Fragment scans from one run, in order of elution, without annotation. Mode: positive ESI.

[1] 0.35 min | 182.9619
productMz <- c(56.942, 72.937, 90.947, 113.964, 131.974, 141.958, 159.969)
int <- c(15, 14, 12, 100, 41, 10, 10)

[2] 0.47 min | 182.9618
productMz <- c(56.942, 72.937, 90.947, 113.964, 131.974, 141.958, 159.969)
int <- c(16, 15, 12, 100, 40, 9, 10)

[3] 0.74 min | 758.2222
productMz <- c(91.057, 126.895, 149.045, 167.055, 201.077, 221.084, 222.990, 225.043, 239.095, 281.052, 299.062, 344.976, 355.070, 359.028, 407.705, 415.037, 429.089, 503.108, 657.462, 758.218)
int <- c(12, 5, 14, 26, 4, 5, 7, 14, 23, 13, 100, 13, 21, 50, 5, 21, 19, 33, 5, 9)

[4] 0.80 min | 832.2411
productMz <- c(91.057, 105.023, 109.078, 116.946, 119.145, 149.045, 167.055, 197.871, 201.218, 221.084, 225.042, 239.095, 281.052, 285.009, 299.062, 344.977, 355.070, 359.028, 373.081, 415.035, 429.088, 675.115, 826.307, 832.239)
int <- c(18, 5, 5, 5, 5, 10, 13, 9, 7, 14, 15, 40, 11, 29, 62, 11, 100, 31, 15, 9, 13, 9, 9, 10)

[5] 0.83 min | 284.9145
productMz <- c(57.070, 65.019, 95.085)
int <- c(100, 88, 90)

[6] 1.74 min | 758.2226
productMz <- c(91.057, 149.044, 153.162, 167.055, 221.084, 225.042, 239.095, 281.052, 284.191, 285.010, 299.061, 327.921, 344.976, 355.070, 359.028, 415.036, 423.898, 429.089, 503.107, 758.218)
int <- c(11, 16, 5, 35, 9, 22, 32, 15, 5, 9, 100, 7, 13, 19, 59, 26, 6, 27, 46, 24)

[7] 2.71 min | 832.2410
productMz <- c(91.057, 109.126, 143.008, 149.045, 155.004, 167.055, 185.882, 208.913, 210.218, 211.953, 216.078, 221.084, 225.043, 239.095, 281.051, 285.010, 299.062, 344.976, 355.070, 359.030, 373.080, 415.037, 418.994, 429.089, 488.569, 620.740, 832.245)
int <- c(11, 4, 6, 12, 6, 18, 5, 5, 7, 6, 7, 16, 15, 44, 13, 24, 57, 13, 100, 18, 14, 19, 11, 13, 8, 7, 10)

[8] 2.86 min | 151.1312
productMz <- c(91.054, 92.057, 119.085, 120.089, 151.131)
int <- c(53, 100, 4, 26, 10)

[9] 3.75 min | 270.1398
productMz <- c(158.049, 196.065, 214.075, 270.138)
int <- c(5, 18, 67, 100)

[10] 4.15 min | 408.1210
productMz <- c(90.976, 260.074, 399.803, 408.120)
int <- c(18, 12, 12, 100)

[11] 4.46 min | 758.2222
productMz <- c(91.057, 149.045, 158.974, 167.055, 221.085, 225.043, 236.894, 239.095, 281.051, 285.009, 299.062, 319.089, 341.017, 344.976, 355.070, 359.028, 415.037, 429.088, 503.107, 693.308, 724.291, 758.218)
int <- c(11, 11, 4, 23, 7, 13, 5, 27, 12, 9, 100, 4, 5, 9, 24, 41, 16, 21, 26, 4, 5, 12)

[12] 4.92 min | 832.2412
productMz <- c(91.057, 167.055, 204.763, 221.084, 225.042, 239.095, 281.052, 285.010, 299.062, 344.975, 355.070, 359.029, 362.368, 373.081, 415.036, 418.996, 429.089, 486.505, 832.242)
int <- c(15, 25, 6, 13, 16, 45, 10, 23, 69, 9, 100, 20, 7, 16, 16, 10, 13, 7, 8)

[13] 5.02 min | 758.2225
productMz <- c(91.057, 144.098, 149.045, 167.055, 221.084, 225.043, 239.095, 281.051, 285.009, 299.062, 344.976, 355.070, 359.028, 415.036, 429.089, 503.107, 758.223)
int <- c(15, 5, 11, 23, 12, 13, 28, 10, 11, 100, 12, 24, 43, 22, 18, 27, 16)

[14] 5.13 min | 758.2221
productMz <- c(91.057, 149.045, 167.055, 221.084, 225.043, 239.095, 281.051, 285.010, 299.062, 344.977, 355.070, 359.028, 415.036, 418.997, 429.088, 503.109, 758.220)
int <- c(14, 21, 29, 6, 15, 30, 12, 15, 100, 9, 24, 53, 24, 5, 26, 28, 14)

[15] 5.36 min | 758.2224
productMz <- c(91.057, 149.045, 167.055, 203.252, 215.240, 221.084, 225.043, 226.078, 239.095, 271.196, 281.051, 299.061, 341.018, 344.977, 355.070, 359.028, 415.036, 429.088, 435.687, 444.840, 503.108, 565.924, 747.255, 758.221)
int <- c(14, 11, 24, 4, 4, 10, 12, 5, 28, 4, 11, 100, 6, 13, 24, 48, 22, 26, 6, 5, 28, 5, 5, 16)

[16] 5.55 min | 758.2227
productMz <- c(91.057, 149.045, 167.055, 174.182, 221.084, 225.043, 239.095, 245.924, 281.052, 285.010, 299.062, 344.976, 355.070, 359.029, 395.366, 415.037, 429.089, 503.108, 758.226)
int <- c(10, 11, 27, 4, 4, 14, 27, 4, 13, 6, 100, 12, 18, 43, 4, 20, 25, 26, 11)

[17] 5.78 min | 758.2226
productMz <- c(90.977, 91.057, 149.045, 167.055, 192.887, 221.084, 221.771, 225.042, 239.095, 281.050, 285.010, 299.062, 344.976, 355.070, 359.028, 415.036, 429.089, 503.107, 690.532, 758.225)
int <- c(5, 11, 14, 26, 5, 12, 5, 19, 27, 12, 8, 100, 12, 19, 37, 27, 32, 23, 5, 7)

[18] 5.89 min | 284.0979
productMz <- c(58.010, 79.083, 159.132, 161.139, 198.930, 238.879, 243.059, 269.074, 284.098)
int <- c(6, 7, 7, 7, 7, 8, 9, 100, 44)

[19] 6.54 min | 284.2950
productMz <- c(72.044, 75.034, 81.034, 115.964, 116.972, 189.112, 192.198, 232.900, 233.899, 237.879, 238.878, 261.894, 284.294)
int <- c(4, 4, 4, 4, 6, 4, 4, 5, 13, 4, 10, 7, 100)

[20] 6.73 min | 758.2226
productMz <- c(90.976, 91.057, 149.045, 167.055, 221.084, 222.123, 225.043, 232.029, 239.095, 270.218, 281.052, 285.010, 299.062, 344.976, 355.070, 359.029, 415.037, 429.089, 500.897, 503.109, 595.073, 619.110, 737.353, 758.223)
int <- c(4, 11, 18, 29, 11, 4, 15, 4, 29, 4, 17, 9, 100, 16, 18, 44, 18, 34, 5, 26, 5, 4, 5, 15)

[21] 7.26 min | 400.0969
productMz <- c(90.977, 113.060, 117.960, 208.981, 281.821, 297.816, 325.812, 353.807)
int <- c(6, 100, 4, 13, 4, 4, 7, 15)

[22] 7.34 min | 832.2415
productMz <- c(91.057, 149.045, 167.055, 221.085, 225.043, 239.095, 281.050, 285.010, 295.103, 298.838, 299.062, 344.976, 355.070, 355.867, 359.028, 373.080, 415.037, 429.090, 832.233)
int <- c(13, 10, 15, 13, 12, 36, 13, 16, 6, 6, 68, 6, 100, 5, 27, 8, 16, 10, 7)

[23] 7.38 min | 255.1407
productMz <- c(83.060, 91.032, 108.055, 198.081, 199.084)
int <- c(8, 12, 4, 67, 100)

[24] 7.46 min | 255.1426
productMz <- c(83.060, 91.032, 198.081, 199.084, 255.146)
int <- c(8, 12, 64, 100, 87)

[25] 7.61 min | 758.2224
productMz <- c(91.057, 149.045, 167.055, 221.084, 225.043, 239.095, 281.052, 285.009, 299.062, 336.710, 341.018, 344.976, 355.070, 359.028, 373.078, 415.037, 418.997, 429.089, 503.107, 503.663, 682.062, 758.221)
int <- c(12, 13, 36, 9, 18, 27, 16, 6, 100, 4, 7, 16, 23, 52, 5, 18, 6, 26, 30, 4, 5, 20)

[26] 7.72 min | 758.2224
productMz <- c(90.976, 91.057, 149.045, 167.055, 214.864, 221.084, 225.043, 227.021, 239.094, 281.052, 285.010, 299.062, 299.208, 311.354, 341.018, 344.976, 355.070, 359.029, 415.036, 429.089, 503.108, 562.842, 758.223)
int <- c(5, 13, 17, 29, 4, 10, 15, 4, 26, 12, 6, 100, 4, 5, 5, 17, 27, 49, 17, 29, 25, 5, 18)

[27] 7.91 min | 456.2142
productMz <- c(66.067, 90.976, 110.848, 113.059, 254.919, 312.084, 329.707, 364.212, 400.152, 410.734, 418.953, 428.985, 456.214)
int <- c(5, 11, 5, 7, 4, 5, 4, 5, 15, 8, 5, 4, 100)

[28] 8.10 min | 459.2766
productMz <- c(80.010, 80.948, 90.976, 103.038, 175.100, 180.005, 189.825, 280.221, 347.151, 400.819, 403.170, 403.214, 412.732, 459.276)
int <- c(7, 8, 8, 5, 6, 6, 6, 6, 68, 6, 7, 100, 8, 41)

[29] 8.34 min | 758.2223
productMz <- c(90.976, 91.057, 149.045, 167.055, 221.085, 223.064, 225.043, 239.095, 253.855, 281.052, 285.009, 289.003, 299.062, 335.238, 341.018, 344.977, 355.070, 359.029, 402.095, 415.036, 429.089, 462.096, 503.107, 519.537, 758.221)
int <- c(5, 15, 15, 26, 5, 4, 16, 22, 5, 10, 12, 4, 100, 5, 9, 11, 22, 52, 4, 23, 25, 4, 31, 4, 13)

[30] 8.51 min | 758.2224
productMz <- c(90.976, 91.057, 149.045, 167.055, 221.084, 225.043, 239.095, 242.733, 244.217, 258.154, 281.051, 285.010, 295.103, 298.896, 299.062, 329.079, 341.019, 344.976, 355.070, 359.028, 390.057, 415.037, 429.089, 503.107, 561.453, 719.034, 758.222)
int <- c(4, 10, 10, 25, 10, 17, 33, 5, 4, 5, 11, 9, 6, 5, 100, 4, 7, 16, 28, 47, 5, 26, 34, 26, 5, 4, 17)

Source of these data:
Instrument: Orbitrap Fusion Lumos
Sample: run type: blank; method: positive mode, MS2, Orbitrap Fusion Lumos
Title: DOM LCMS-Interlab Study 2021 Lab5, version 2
